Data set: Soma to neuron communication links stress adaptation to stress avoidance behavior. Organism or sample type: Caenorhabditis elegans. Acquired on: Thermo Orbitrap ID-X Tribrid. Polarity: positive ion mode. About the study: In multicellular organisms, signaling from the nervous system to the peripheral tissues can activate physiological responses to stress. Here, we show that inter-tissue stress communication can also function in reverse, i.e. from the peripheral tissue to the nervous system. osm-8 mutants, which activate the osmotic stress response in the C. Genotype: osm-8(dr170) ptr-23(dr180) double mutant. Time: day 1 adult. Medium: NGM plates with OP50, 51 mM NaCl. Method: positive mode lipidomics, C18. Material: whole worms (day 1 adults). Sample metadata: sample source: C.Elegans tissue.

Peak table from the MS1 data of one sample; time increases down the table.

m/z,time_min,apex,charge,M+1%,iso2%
868.6539,13.55,1.9e5,1,75,-
330.2277,13.55,1.7e5,-,-,-
466.3012,13.55,1.7e5,-,-,-
437.3457,13.57,2.7e5,-,-,-
450.2699,13.57,1.8e5,-,-,-
506.3325,13.57,1.6e5,-,-,-
778.5359,13.57,1.5e5,1,49,-
746.5698,13.60,3.2e5,-,-,-
794.5695,13.60,2.4e5,1,47,-
818.6381,13.62,2.3e5,1,48,-
790.5357,13.62,2.1e5,1,58,-
772.5852,13.65,1.4e6,1,53,-
821.6030,13.65,3.2e5,-,-,-
682.5407,13.65,1.9e5,1,43,-
830.6383,13.65,1.7e5,-,-,-
570.5458,13.65,1.6e5,-,-,-
834.5983,13.67,1.6e6,1,46,-
870.6692,13.67,1.0e6,1,49,16
658.5406,13.67,5.5e5,1,44,-
778.5959,13.67,5.0e5,1,43,-
644.5252,13.70,1.6e6,1,47,10
808.6196,13.70,3.1e5,1,59,-
672.5565,13.70,2.7e5,1,39,-
649.4806,13.70,2.4e5,1,53,-
764.5590,13.72,3.3e5,-,-,-
728.5592,13.75,9.1e5,1,47,12
776.5585,13.75,2.9e5,1,47,-
824.5754,13.75,2.3e5,1,45,-
550.6288,13.75,2.2e5,1,49,-
911.7213,13.77,1.6e5,1,65,-
772.5254,13.80,4.9e5,1,49,16
692.5226,13.80,3.3e5,1,47,-
770.6056,13.83,3.8e5,1,52,-
941.6804,13.83,2.1e5,1,46,-
1468.0744,13.85,3.3e5,1,98,48
1494.0892,13.88,2.7e5,1,72,-
780.5538,13.90,1.5e6,1,48,15
770.5675,13.90,2.7e5,1,52,-
1436.0693,13.90,2.3e5,1,95,50
1462.0848,13.93,9.4e5,1,88,43
1488.1003,13.93,9.2e5,1,99,48
806.6382,13.93,3.7e5,1,42,-
1492.1319,13.95,6.1e5,1,92,41
766.5359,13.95,5.2e5,1,49,-
740.5204,13.95,2.5e5,1,53,-
796.5825,13.98,1.5e6,1,50,-
745.6218,14.00,1.4e6,1,48,14
729.4252,14.00,6.8e5,1,63,22
794.6056,14.00,3.7e5,1,55,-
702.5434,14.00,2.9e5,1,42,-
836.6164,14.00,2.5e5,1,57,-
774.5634,14.03,2.2e5,-,-,-
483.4773,14.05,5.3e5,1,37,-
405.4456,14.05,1.5e5,-,-,-
786.5625,14.08,5.5e5,1,37,-
873.7057,14.08,3.0e5,1,46,-
798.0934,14.10,3.0e5,-,-,-
824.5577,14.10,2.0e5,-,-,-
1437.0470,14.15,1.0e6,1,61,-
838.6319,14.15,1.0e6,-,-,-
786.5353,14.15,2.7e5,-,-,-
758.6078,14.18,7.9e5,-,-,-
740.5601,14.18,6.0e5,-,-,-
793.5645,14.18,4.0e5,1,51,-
810.6003,14.18,3.2e5,-,-,-
1476.0676,14.18,2.4e5,-,-,-
758.5691,14.21,5.3e5,-,-,-
778.5909,14.21,4.9e5,1,51,-
608.5255,14.21,3.7e5,-,-,-
1070.7575,14.21,3.5e5,-,-,-
339.2894,14.21,2.6e5,-,-,-
701.4093,14.21,2.3e5,-,-,-
1347.8821,14.23,1.6e6,1,112,48
1432.0028,14.23,1.4e6,1,46,-
607.3910,14.23,1.2e6,-,-,-
608.3922,14.23,1.0e6,-,-,-
648.4271,14.23,4.0e5,-,-,-
1363.8560,14.23,2.5e5,1,84,58
679.9992,14.23,2.0e5,-,-,-
794.5860,14.26,1.8e6,1,47,-
1463.0627,14.26,1.6e6,1,109,61
722.5275,14.26,1.3e6,1,59,26
684.5568,14.26,7.6e5,1,57,-
808.6212,14.26,5.3e5,-,-,-
862.6316,14.26,5.1e5,-,-,-
774.5408,14.26,4.1e5,-,-,-
1357.9453,14.26,3.3e5,-,-,-
1381.9862,14.26,2.8e5,-,-,-
748.5851,14.28,1.7e6,1,38,-
1440.0880,14.28,5.3e5,-,-,-
759.6126,14.28,4.5e5,-,-,-
694.4951,14.28,2.6e5,-,-,-
797.6140,14.31,6.8e5,1,65,-
770.6053,14.31,4.8e5,1,37,-
802.5962,14.31,2.7e5,1,59,-
656.5824,14.31,2.5e5,-,-,-
1321.0448,14.33,8.6e5,1,89,41
1349.0764,14.33,5.7e5,1,100,37
497.5294,14.33,5.2e5,1,30,-
1304.0183,14.33,5.1e5,1,72,27
1326.0005,14.33,4.8e5,1,91,-
644.6191,14.33,3.3e5,1,43,-
627.5927,14.33,2.2e5,-,-,-
461.5083,14.36,2.4e5,-,-,-
285.1698,14.36,1.5e5,-,-,-
684.6138,14.38,1.5e6,1,42,-
1299.1628,14.38,1.4e6,1,88,44
469.4981,14.38,1.3e6,1,38,-
433.4769,14.38,8.1e5,1,34,-
632.5252,14.38,7.5e5,1,45,-
742.6923,14.38,7.0e5,1,55,-
822.5984,14.38,6.6e5,-,-,-
1304.1182,14.38,6.5e5,1,83,-
1441.1816,14.38,6.0e5,1,94,51
1415.1657,14.38,5.0e5,1,86,35
1282.1362,14.38,4.1e5,1,70,-
714.6607,14.38,4.0e5,1,61,-
700.6454,14.38,3.8e5,1,50,-
620.5249,14.38,3.6e5,1,36,-
760.5850,14.38,3.0e5,-,-,-
1463.1607,14.38,2.8e5,1,90,36
1437.1443,14.38,2.2e5,-,-,-
679.5276,14.38,1.9e5,1,56,-
451.4874,14.38,1.7e5,-,-,-
776.5808,14.41,2.2e5,1,49,-
434.2750,14.41,2.1e5,-,-,-
255.1592,14.41,1.8e5,-,-,-
782.5696,14.43,1.6e6,1,47,15
388.2333,14.43,1.8e5,-,-,-
316.1756,14.43,1.6e5,-,-,-
686.5724,14.46,1.1e6,1,52,11
663.4960,14.46,1.0e6,1,42,10
796.6212,14.46,6.1e5,-,-,-
392.2646,14.46,2.9e5,-,-,-
478.3893,14.46,2.7e5,-,-,-
688.5281,14.46,2.6e5,-,-,-
418.2438,14.46,2.5e5,-,-,-
374.2539,14.46,2.0e5,-,-,-
462.3063,14.46,2.0e5,-,-,-
460.2907,14.46,1.8e5,-,-,-
834.5984,14.48,3.9e5,1,55,-
306.1913,14.48,2.5e5,-,-,-
388.2696,14.48,2.2e5,-,-,-
446.3114,14.48,1.6e5,-,-,-
714.5436,14.51,1.5e6,1,44,-
350.2175,14.51,3.7e5,-,-,-
870.6697,14.51,2.6e5,1,49,-
330.1913,14.51,1.8e5,-,-,-
766.5360,14.54,5.5e5,1,49,-
850.6319,14.54,5.2e5,1,50,-
1488.1001,14.54,5.2e5,1,107,49
364.2332,14.54,4.0e5,1,19,-
288.2534,14.54,3.2e5,-,-,-
740.5590,14.54,3.0e5,1,44,-
348.2383,14.54,2.5e5,-,-,-
756.5544,14.54,2.5e5,-,-,-
352.2332,14.54,2.3e5,-,-,-
322.1862,14.54,1.7e5,-,-,-
378.2488,14.54,1.5e5,-,-,-
728.5598,14.56,7.9e5,1,45,-
794.6059,14.56,7.4e5,1,53,-
404.2645,14.56,3.4e5,1,29,-
849.6017,14.56,2.1e5,1,62,-
418.2801,14.56,1.9e5,-,-,-
422.2751,14.56,1.9e5,-,-,-
390.2125,14.56,1.8e5,-,-,-
436.3423,14.59,1.2e6,1,30,-
1476.1013,14.59,5.6e5,1,86,47
420.2594,14.59,4.4e5,-,-,-
408.2594,14.59,3.8e5,-,-,-
448.2907,14.59,3.4e5,-,-,-
334.2226,14.59,3.0e5,-,-,-
464.2855,14.59,2.6e5,-,-,-
348.2019,14.59,2.5e5,-,-,-
274.1650,14.59,2.1e5,-,-,-
374.2175,14.59,2.1e5,-,-,-
478.3012,14.59,2.0e5,-,-,-
462.2700,14.59,1.8e5,-,-,-
290.1963,14.59,1.7e5,-,-,-
494.2962,14.59,1.6e5,-,-,-
406.2801,14.59,1.6e5,-,-,-
492.2805,14.59,1.6e5,-,-,-
826.6323,14.61,1.8e6,1,53,15
784.6216,14.61,1.4e6,1,53,14
833.6378,14.61,7.0e5,1,52,-
339.2895,14.61,5.0e5,1,24,-
754.5359,14.61,5.0e5,1,47,-
406.2437,14.61,4.6e5,-,-,-
790.6404,14.61,4.1e5,1,49,-
538.3135,14.61,3.8e5,-,-,-
390.2489,14.61,3.7e5,-,-,-
829.6398,14.61,3.2e5,1,41,-
810.5622,14.61,3.1e5,1,54,-
432.2593,14.61,1.9e5,-,-,-
301.1647,14.61,1.6e5,-,-,-
438.2700,14.61,1.5e5,-,-,-
846.6333,14.61,1.5e5,-,-,-
788.5805,14.64,1.0e6,1,46,16
805.6068,14.64,1.0e6,1,55,14
1464.1019,14.64,6.0e5,1,93,44
